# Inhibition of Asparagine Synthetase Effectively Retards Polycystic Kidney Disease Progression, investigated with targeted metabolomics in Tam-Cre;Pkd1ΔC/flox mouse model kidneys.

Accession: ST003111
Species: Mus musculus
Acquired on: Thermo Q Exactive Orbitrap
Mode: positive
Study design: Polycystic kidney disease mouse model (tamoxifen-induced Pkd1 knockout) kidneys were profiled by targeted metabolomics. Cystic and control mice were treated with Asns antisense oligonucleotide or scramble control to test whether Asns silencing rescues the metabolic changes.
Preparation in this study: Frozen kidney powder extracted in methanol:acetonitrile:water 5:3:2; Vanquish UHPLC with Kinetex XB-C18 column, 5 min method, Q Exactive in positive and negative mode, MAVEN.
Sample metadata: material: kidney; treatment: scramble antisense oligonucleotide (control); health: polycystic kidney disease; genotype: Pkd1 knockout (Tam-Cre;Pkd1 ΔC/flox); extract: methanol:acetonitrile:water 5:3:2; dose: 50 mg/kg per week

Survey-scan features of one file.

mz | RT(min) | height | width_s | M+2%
109.522 | 1.92 | 4.6e5 | 11 | -
115.964 | 1.92 | 4.2e5 | 15 | -
91.505 | 1.92 | 2.5e5 | 10 | -
229.141 | 1.92 | 2.0e5 | 4 | -
400.252 | 1.92 | 1.8e5 | 2 | -
152.995 | 1.92 | 1.2e5 | 15 | -
199.169 | 1.92 | 1.1e5 | 3 | -
552.402 | 1.92 | 1.0e5 | 9 | -
143.959 | 1.92 | 7.4e4 | 11 | -
568.217 | 1.92 | 7.3e4 | 1 | -
383.167 | 1.92 | 5.8e4 | 2 | -
328.248 | 1.92 | 5.8e4 | 2 | -
650.403 | 1.92 | 5.7e4 | 2 | -
156.991 | 1.92 | 5.3e5 | 9 | -
360.274 | 1.92 | 3.3e5 | 1 | -
188.128 | 1.92 | 2.3e5 | 2 | -
322.165 | 1.92 | 1.8e5 | 1 | -
335.153 | 1.92 | 1.3e5 | 1 | -
194.154 | 1.92 | 1.2e5 | 2 | -
404.210 | 1.92 | 1.0e5 | 2 | -
220.064 | 1.92 | 1.0e5 | 2 | -
279.120 | 1.92 | 8.7e4 | 2 | -
239.164 | 1.92 | 6.1e4 | 7 | -
186.149 | 1.92 | 6.1e4 | 2 | -
167.055 | 1.92 | 6.0e4 | 1 | -
140.068 | 1.92 | 5.4e4 | 5 | -
329.159 | 1.93 | 4.6e5 | 88 | -
384.275 | 1.93 | 3.0e5 | 1 | -
195.993 | 1.93 | 1.8e5 | 19 | -
526.258 | 1.93 | 1.7e5 | 2 | -
245.096 | 1.93 | 1.3e5 | 1 | -
167.999 | 1.93 | 1.2e5 | 13 | -
132.035 | 1.93 | 1.1e5 | 12 | -
209.013 | 1.93 | 1.0e5 | 11 | -
255.065 | 1.93 | 8.5e4 | 1 | -
239.128 | 1.93 | 5.5e4 | 4 | -
302.305 | 1.93 | 5.5e4 | 1 | -
316.248 | 1.93 | 1.6e6 | 1 | -
276.199 | 1.93 | 1.0e6 | 1 | -
359.327 | 1.93 | 9.8e5 | 1 | -
184.986 | 1.93 | 7.2e5 | 13 | -
111.522 | 1.93 | 6.6e5 | 11 | -
109.023 | 1.93 | 5.9e5 | 15 | -
331.209 | 1.93 | 3.8e5 | 2 | -
309.227 | 1.93 | 3.6e5 | 2 | -
315.264 | 1.93 | 3.2e5 | 1 | -
375.322 | 1.93 | 1.7e5 | 1 | -
259.173 | 1.93 | 1.3e5 | 1 | -
201.172 | 1.93 | 1.2e5 | 1 | -
225.149 | 1.93 | 7.2e4 | 10 | -
128.107 | 1.93 | 7.2e4 | 6 | -
142.123 | 1.93 | 6.9e4 | 2 | -
539.390 | 1.93 | 6.9e4 | 6 | -
441.189 | 1.93 | 6.8e4 | 6 | -
117.028 | 1.93 | 6.5e4 | 8 | -
187.126 | 1.93 | 6.4e4 | 13 | -
411.304 | 1.93 | 5.8e4 | 2 | -
375.236 | 1.93 | 5.3e4 | 1 | -
107.070 | 1.93 | 3.8e5 | 2 | -
300.199 | 1.93 | 3.7e5 | 1 | 14
112.520 | 1.93 | 3.0e5 | 8 | -
90.008 | 1.93 | 2.1e5 | 2 | -
89.060 | 1.93 | 1.4e5 | 2 | -
244.154 | 1.93 | 1.0e5 | 2 | -
260.131 | 1.93 | 8.9e4 | 2 | -
331.248 | 1.93 | 8.1e4 | 2 | -
285.066 | 1.93 | 8.0e4 | 1 | -
116.524 | 1.93 | 7.8e4 | 13 | -
313.237 | 1.93 | 7.7e4 | 2 | -
202.016 | 1.93 | 7.3e4 | 1 | -
151.056 | 1.93 | 6.9e4 | 1 | -
101.096 | 1.93 | 6.2e4 | 10 | -
150.056 | 1.93 | 6.0e4 | 1 | -
213.185 | 1.93 | 5.4e4 | 2 | -
119.029 | 1.93 | 5.3e4 | 5 | -
182.962 | 1.93 | 5.2e4 | 6 | -
251.125 | 1.93 | 5.1e4 | 2 | -
127.112 | 1.94 | 1.5e6 | 2 | -
131.534 | 1.94 | 8.3e5 | 10 | -
145.122 | 1.94 | 5.6e5 | 2 | -
212.165 | 1.94 | 5.4e5 | 1 | -
230.175 | 1.94 | 5.0e5 | 1 | -
139.988 | 1.94 | 4.3e5 | 10 | -
132.531 | 1.94 | 3.2e5 | 10 | -
402.337 | 1.94 | 1.4e5 | 1 | -
288.181 | 1.94 | 1.4e5 | 2 | -
165.991 | 1.94 | 9.6e4 | 9 | -
120.026 | 1.94 | 9.3e4 | 11 | -
105.520 | 1.94 | 8.9e4 | 8 | -
285.076 | 1.94 | 8.7e4 | 1 | -
226.217 | 1.94 | 8.4e4 | 4 | -
183.988 | 1.94 | 8.3e4 | 7 | -
454.329 | 1.94 | 6.3e4 | 1 | -
318.279 | 1.94 | 9.2e5 | 4 | -
367.209 | 1.94 | 3.8e5 | 2 | -
99.014 | 1.94 | 3.7e5 | 7 | -
186.981 | 1.94 | 3.1e5 | 11 | -
538.387 | 1.94 | 2.5e5 | 6 | -
252.157 | 1.94 | 1.6e5 | 1 | -
257.136 | 1.94 | 9.9e4 | 1 | -
140.996 | 1.94 | 9.9e4 | 14 | -
197.117 | 1.94 | 6.8e4 | 7 | -
184.002 | 1.94 | 6.0e4 | 9 | -
179.107 | 1.94 | 5.7e4 | 9 | -
101.060 | 1.94 | 5.6e4 | 2 | -
432.250 | 1.94 | 5.5e4 | 2 | -
172.006 | 1.94 | 5.4e4 | 7 | -
327.217 | 1.95 | 2.7e5 | 2 | -
211.169 | 1.95 | 1.8e5 | 3 | -
207.159 | 1.95 | 1.7e5 | 2 | -
141.983 | 1.95 | 1.5e5 | 11 | -
401.186 | 1.95 | 1.3e5 | 1 | -
330.163 | 1.95 | 1.0e5 | 35 | -
241.180 | 1.95 | 9.0e4 | 2 | -
133.530 | 1.95 | 7.7e4 | 6 | -
223.169 | 1.95 | 6.2e4 | 1 | -
110.522 | 1.95 | 8.4e5 | 16 | -
118.528 | 1.95 | 3.7e5 | 12 | -
482.324 | 1.95 | 3.1e5 | 4 | -
110.519 | 1.95 | 1.6e5 | 8 | -
251.161 | 1.95 | 1.4e5 | 2 | -
349.258 | 1.95 | 1.4e5 | 2 | -
313.285 | 1.95 | 1.3e5 | 1 | -
193.159 | 1.95 | 6.3e4 | 2 | -
415.202 | 1.96 | 4.2e5 | 1 | -
386.290 | 1.96 | 3.8e5 | 2 | -
242.121 | 1.96 | 1.6e5 | 2 | -
114.017 | 1.96 | 1.3e5 | 9 | -
233.078 | 1.96 | 1.3e5 | 1 | -
347.222 | 1.96 | 1.0e5 | 1 | -
242.175 | 1.96 | 8.6e4 | 1 | -
270.064 | 1.96 | 6.3e4 | 1 | -
153.127 | 1.96 | 6.2e4 | 3 | -
179.064 | 1.96 | 6.0e4 | 4 | -
232.137 | 1.96 | 8.7e5 | 2 | -
342.264 | 1.96 | 4.2e5 | 2 | -
207.018 | 1.96 | 2.3e5 | 11 | -
420.764 | 1.96 | 2.1e5 | 8 | -
349.237 | 1.96 | 1.8e5 | 1 | -
528.274 | 1.96 | 1.4e5 | 1 | -
271.275 | 1.96 | 1.3e5 | 1 | -
129.128 | 1.96 | 1.2e5 | 2 | -
389.727 | 1.96 | 1.0e5 | 6 | -
526.313 | 1.96 | 9.6e4 | 10 | -
268.063 | 1.96 | 8.9e4 | 2 | -
143.107 | 1.96 | 8.8e4 | 3 | -
412.242 | 1.96 | 8.6e4 | 8 | -
381.189 | 1.96 | 7.8e4 | 2 | -
834.032 | 1.96 | 6.0e4 | 1 | -
302.215 | 1.97 | 8.6e5 | 2 | -
183.078 | 1.97 | 7.2e5 | 1 | -
240.232 | 1.97 | 2.3e5 | 1 | -
90.008 | 1.97 | 1.8e5 | 2 | -
316.285 | 1.97 | 1.7e5 | 1 | -
410.226 | 1.97 | 1.5e5 | 8 | -
404.352 | 1.97 | 1.2e5 | 1 | -
443.756 | 1.97 | 9.1e4 | 11 | -
205.060 | 1.97 | 8.8e4 | 1 | -
323.267 | 1.97 | 8.3e4 | 1 | -
377.228 | 1.97 | 7.2e4 | 8 | -
483.328 | 1.97 | 7.0e4 | 4 | -
129.091 | 1.97 | 6.5e4 | 2 | -
133.975 | 1.97 | 6.4e4 | 8 | -
253.143 | 1.97 | 5.5e4 | 9 | -
290.269 | 1.97 | 1.6e6 | 1 | -
526.293 | 1.97 | 4.0e5 | 2 | -
285.290 | 1.97 | 3.2e5 | 2 | -
216.196 | 1.97 | 3.1e5 | 2 | -
378.243 | 1.97 | 2.4e5 | 8 | -
318.300 | 1.97 | 1.6e5 | 1 | -
428.283 | 1.97 | 9.0e4 | 2 | -
610.335 | 1.97 | 5.9e4 | 6 | -
114.066 | 1.97 | 5.8e4 | 8 | -
91.009 | 1.97 | 5.1e4 | 2 | -
186.222 | 1.98 | 1.1e6 | 1 | -
200.164 | 1.98 | 2.7e5 | 2 | -
415.232 | 1.98 | 1.3e5 | 1 | -
420.259 | 1.98 | 6.9e4 | 1 | -
283.190 | 1.98 | 5.2e4 | 4 | -
412.306 | 1.98 | 2.3e5 | 1 | -
90.008 | 1.98 | 1.8e5 | 2 | -
411.740 | 1.98 | 1.6e5 | 9 | -
384.296 | 1.98 | 1.4e5 | 2 | -
297.146 | 1.98 | 1.2e5 | 1 | -
273.097 | 1.98 | 8.4e4 | 19 | -
326.178 | 1.98 | 6.6e4 | 1 | -
723.542 | 1.98 | 5.7e4 | 6 | -
368.279 | 1.98 | 1.1e6 | 2 | -
405.285 | 1.98 | 6.8e5 | 2 | -
266.173 | 1.98 | 6.1e5 | 2 | -
272.258 | 1.98 | 5.8e5 | 1 | -
296.146 | 1.98 | 4.3e5 | 1 | -
518.322 | 1.98 | 3.8e5 | 2 | -
207.124 | 1.98 | 2.0e5 | 2 | -
152.016 | 1.98 | 1.8e5 | 2 | -
367.269 | 1.98 | 1.8e5 | 2 | -
389.251 | 1.98 | 1.8e5 | 2 | -
478.329 | 1.98 | 1.7e5 | 4 | -
328.231 | 1.98 | 1.5e5 | 1 | -
568.340 | 1.98 | 1.4e5 | 8 | -
